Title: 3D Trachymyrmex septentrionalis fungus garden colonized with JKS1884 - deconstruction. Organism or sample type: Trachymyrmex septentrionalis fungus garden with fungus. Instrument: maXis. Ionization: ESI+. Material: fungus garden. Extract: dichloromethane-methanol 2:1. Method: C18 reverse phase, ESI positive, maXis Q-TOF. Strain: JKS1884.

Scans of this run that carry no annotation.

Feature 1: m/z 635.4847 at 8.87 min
507.363/999
547.401/538
213.076/471
617.476/399
508.369/260
635.479/232
395.274/204
396.292/167
495.372/157
119.089/140

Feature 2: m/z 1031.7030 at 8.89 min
1031.696/999
769.482/698
629.365/643
741.448/557
617.359/505
653.363/501
781.489/448
1029.699/443
335.215/399
742.456/392

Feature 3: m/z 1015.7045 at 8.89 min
1015.703/999
925.603/581
927.619/555
1013.695/298
928.628/269
701.457/241
885.564/202
589.370/194
557.353/185
926.604/183

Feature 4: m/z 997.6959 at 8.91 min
909.607/999
910.613/631
997.691/572
821.521/383
891.600/340
335.217/333
757.490/249
911.618/225
727.474/192
797.516/179

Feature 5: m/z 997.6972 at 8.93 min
909.612/999
910.612/566
997.697/489
891.595/308
869.573/286
335.217/285
757.489/256
821.525/241
727.475/224
517.351/201

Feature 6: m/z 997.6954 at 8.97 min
909.606/999
869.574/623
997.707/598
907.584/510
757.492/465
910.620/457
335.215/387
891.600/386
557.344/381
908.603/377

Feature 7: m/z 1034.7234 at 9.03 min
1034.719/999
903.582/651
770.483/594
743.462/542
589.343/379
601.357/328
744.471/298
783.495/288
904.584/281
587.352/272

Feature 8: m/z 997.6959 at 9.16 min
909.609/999
781.486/895
997.697/567
910.612/546
821.519/482
782.491/423
335.218/400
669.404/375
911.623/329
851.563/323

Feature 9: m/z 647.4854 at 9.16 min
559.393/999
378.230/640
190.121/572
286.146/430
519.365/383
304.156/379
313.275/349
407.281/327
411.359/323
647.478/301

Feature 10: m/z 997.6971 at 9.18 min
781.486/999
669.394/692
909.602/682
997.699/602
629.369/596
757.483/570
869.576/545
739.476/505
782.492/495
851.568/467

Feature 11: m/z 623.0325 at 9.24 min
540.007/999
623.033/883
620.707/458
477.989/414
558.017/320
475.994/248
455.987/247
393.969/224
415.972/178
413.976/163

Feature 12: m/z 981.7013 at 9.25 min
893.614/999
894.617/474
981.706/460
317.210/354
741.491/334
781.531/332
335.223/281
669.466/242
895.617/237
742.493/229

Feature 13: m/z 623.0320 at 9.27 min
540.005/999
623.033/812
620.705/500
477.988/389
558.016/328
393.968/271
475.993/245
455.987/230
415.972/161
413.976/157

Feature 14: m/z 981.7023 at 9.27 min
893.612/999
853.595/689
765.491/618
894.614/548
981.697/477
854.584/423
741.490/415
875.603/399
766.504/367
835.584/305

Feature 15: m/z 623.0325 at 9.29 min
540.005/999
623.032/841
620.705/522
477.989/411
558.019/360
393.969/271
475.991/248
455.987/204
413.978/172
331.953/148

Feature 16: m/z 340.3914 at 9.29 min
340.390/999
338.339/63
114.097/23
338.197/17
97.105/17
284.310/17
102.095/17
207.068/16
268.288/15
111.119/14

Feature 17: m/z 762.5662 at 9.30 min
587.539/999
184.075/306
588.549/277
220.169/166
335.229/144
95.086/127
198.153/112
238.180/109
589.546/108
181.145/99

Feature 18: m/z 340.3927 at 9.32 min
340.393/999
97.104/35
322.339/20
113.067/20
254.247/19
308.325/18
281.014/16
163.033/16
323.356/16
98.095/16

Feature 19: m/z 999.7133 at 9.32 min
911.626/999
823.533/490
912.622/429
999.710/410
893.616/356
335.212/287
824.532/254
429.264/222
517.352/192
757.487/185

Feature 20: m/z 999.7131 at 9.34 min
911.620/999
999.715/856
912.627/718
823.533/383
335.220/349
781.490/293
893.608/265
353.153/248
181.048/247
433.254/235

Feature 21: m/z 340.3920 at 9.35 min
340.392/999
322.347/244
323.345/56
294.317/38
97.100/34
98.099/32
95.089/30
111.122/27
111.088/22
225.140/22

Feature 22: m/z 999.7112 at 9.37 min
911.620/999
629.363/830
781.488/662
669.397/628
912.633/587
757.484/569
999.710/565
335.216/413
685.466/387
717.454/339

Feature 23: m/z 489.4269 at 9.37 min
489.425/999
487.408/684
487.357/78
487.319/61
298.307/52
107.085/50
180.184/42
173.111/39
263.197/39
301.149/39

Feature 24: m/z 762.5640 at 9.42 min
587.534/999
433.310/360
588.546/303
673.442/231
184.075/222
762.554/190
449.311/170
161.133/156
253.289/156
101.074/144

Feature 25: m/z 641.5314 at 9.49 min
641.533/999
310.311/101
327.339/60
173.118/53
273.294/41
109.102/38
363.229/38
638.698/35
105.072/34
108.092/32

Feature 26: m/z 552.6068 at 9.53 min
550.620/999
552.604/929
296.328/772
356.388/209
267.267/202
297.337/181
264.265/136
534.590/107
300.321/82
284.337/68

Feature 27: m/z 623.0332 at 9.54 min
540.006/999
623.031/859
620.706/852
558.018/379
477.990/366
393.971/278
475.991/253
300.327/223
455.988/200
415.970/160

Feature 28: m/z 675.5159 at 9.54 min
587.425/999
177.089/853
337.232/545
588.435/376
546.427/347
675.516/319
435.306/279
317.206/223
184.073/216
265.178/213

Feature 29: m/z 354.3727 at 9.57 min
354.408/999
354.373/507

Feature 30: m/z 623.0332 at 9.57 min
623.033/999
540.007/872
620.707/717
477.988/327
558.017/284
393.970/231
300.328/203
413.979/185
475.996/164
415.973/163

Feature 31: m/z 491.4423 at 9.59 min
491.444/999
489.430/261
284.321/64
135.112/56
148.108/56
270.321/54
489.331/50
165.113/40
174.986/39
471.410/39

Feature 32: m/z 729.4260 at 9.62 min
497.277/999
498.280/333
233.153/231
441.217/125
201.127/78
499.286/53
175.116/32
145.063/27
173.098/23
234.159/21

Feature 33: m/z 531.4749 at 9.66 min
531.475/999
529.456/328
528.531/57
195.127/48
529.401/46
284.323/38
265.261/37
441.099/35
180.151/34
139.113/33

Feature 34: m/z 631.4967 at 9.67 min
474.312/999
530.374/648
586.438/362
475.317/251
531.376/236
587.437/151
418.251/128
532.378/48
476.320/45
419.251/35

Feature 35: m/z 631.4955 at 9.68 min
474.313/999
530.375/697
586.438/351
475.316/300
418.249/263
531.379/243
587.443/144
419.256/58
476.317/49
362.185/47

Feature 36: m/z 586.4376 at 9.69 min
474.312/999
418.250/428
530.376/278
475.313/240
362.186/143
419.253/142
531.381/93
306.121/70
476.321/57
586.444/47

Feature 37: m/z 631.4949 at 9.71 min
474.314/999
530.373/835
475.315/367
586.439/332
418.250/274
531.379/222
629.533/74
628.572/64
362.202/60
587.414/59

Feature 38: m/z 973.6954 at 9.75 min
885.607/999
973.693/707
701.495/660
813.577/594
661.466/410
886.604/399
645.472/353
335.217/325
662.472/285
333.208/284

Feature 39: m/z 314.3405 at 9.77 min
282.314/999
283.320/231
226.254/153
314.339/79
212.238/57
156.178/53
184.206/50
268.297/50
142.161/41
245.263/38

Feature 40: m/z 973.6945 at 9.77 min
885.605/999
973.690/629
725.498/513
813.580/402
886.605/401
661.459/380
701.488/316
755.568/288
814.577/274
715.506/260

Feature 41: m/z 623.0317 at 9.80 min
620.702/999
623.034/901
540.007/762
300.326/356
477.989/267
455.988/225
475.989/187
558.016/176
393.967/144
415.970/118

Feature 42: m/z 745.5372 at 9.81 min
433.308/999
497.275/474
335.218/359
745.543/344
498.284/293
434.309/232
701.421/185
333.206/182
336.226/110
247.167/100

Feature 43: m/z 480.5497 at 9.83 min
480.549/999
478.543/65
256.297/40
228.261/32
284.345/28
257.308/21
235.127/18
255.187/18
269.031/18
340.386/17

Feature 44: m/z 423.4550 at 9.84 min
97.104/999
352.355/999
298.311/938
200.197/727
340.349/533
105.076/511
166.152/494
198.225/483
314.304/461
370.366/450

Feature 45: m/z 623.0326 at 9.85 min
620.706/999
540.005/762
623.031/720
300.325/530
475.989/249
477.987/222
393.969/210
455.985/192
558.017/185
413.975/176

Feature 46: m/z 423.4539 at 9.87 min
284.334/999
107.090/657
352.352/526
299.126/460
392.384/460
370.366/453
111.121/447
276.221/434
140.143/420
336.355/414

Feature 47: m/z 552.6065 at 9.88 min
550.624/999
552.603/770
296.331/532
356.390/189
297.334/170
300.321/131
267.264/116
534.600/86
97.107/63
298.330/41

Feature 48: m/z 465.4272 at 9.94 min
465.426/999
356.385/42
338.386/40
170.192/22
121.032/19
340.388/17
252.127/17
116.108/16
166.121/14
255.099/14

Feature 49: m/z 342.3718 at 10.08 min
340.394/999
340.356/105
158.079/59
197.077/58
210.098/49

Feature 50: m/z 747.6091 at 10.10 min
747.612/999
433.308/347
434.304/122
617.414/103
335.219/82
657.454/82
745.541/81
658.449/77
435.321/66
151.124/58

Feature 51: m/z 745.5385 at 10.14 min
433.305/999
657.447/366
434.311/269
658.451/178
335.219/128
492.321/80
745.548/79
247.129/75
435.314/63
505.328/62

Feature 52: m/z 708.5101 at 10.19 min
551.327/999
495.264/900
607.390/864
663.454/523
552.330/365
608.392/340
496.269/255
664.456/231
439.201/176
553.334/76

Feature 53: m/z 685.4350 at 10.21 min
685.436/999

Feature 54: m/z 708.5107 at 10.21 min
551.326/999
495.265/941
607.390/836
663.452/455
552.332/349
496.268/320
608.394/312
439.202/207
664.456/196
609.397/85

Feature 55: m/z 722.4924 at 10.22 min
685.436/999
495.264/543
551.328/533
607.391/380
608.395/167
552.330/165
663.457/161
496.267/130
439.204/120
664.456/84

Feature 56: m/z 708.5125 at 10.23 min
551.327/999
495.266/956
607.391/888
663.453/563
552.333/388
608.393/351
496.267/298
664.455/271
439.200/206
440.208/92

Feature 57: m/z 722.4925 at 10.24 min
685.435/999
495.266/554
551.326/514
607.390/371
663.454/215
552.333/204
496.270/177
608.395/152
439.203/107
664.458/88

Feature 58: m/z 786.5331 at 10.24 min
124.088/999
551.328/361
495.267/239
123.093/211
125.089/186
607.396/174
663.456/120
496.268/109
552.328/86
608.386/68

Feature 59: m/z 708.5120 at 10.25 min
495.265/999
551.328/974
607.391/799
663.453/454
552.332/354
608.393/295
496.267/289
664.457/205
439.204/177
609.399/69

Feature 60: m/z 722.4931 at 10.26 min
685.435/999
551.327/273
495.265/263
607.389/200
552.331/90
608.392/75
496.268/75
663.452/68
439.203/68
686.441/52
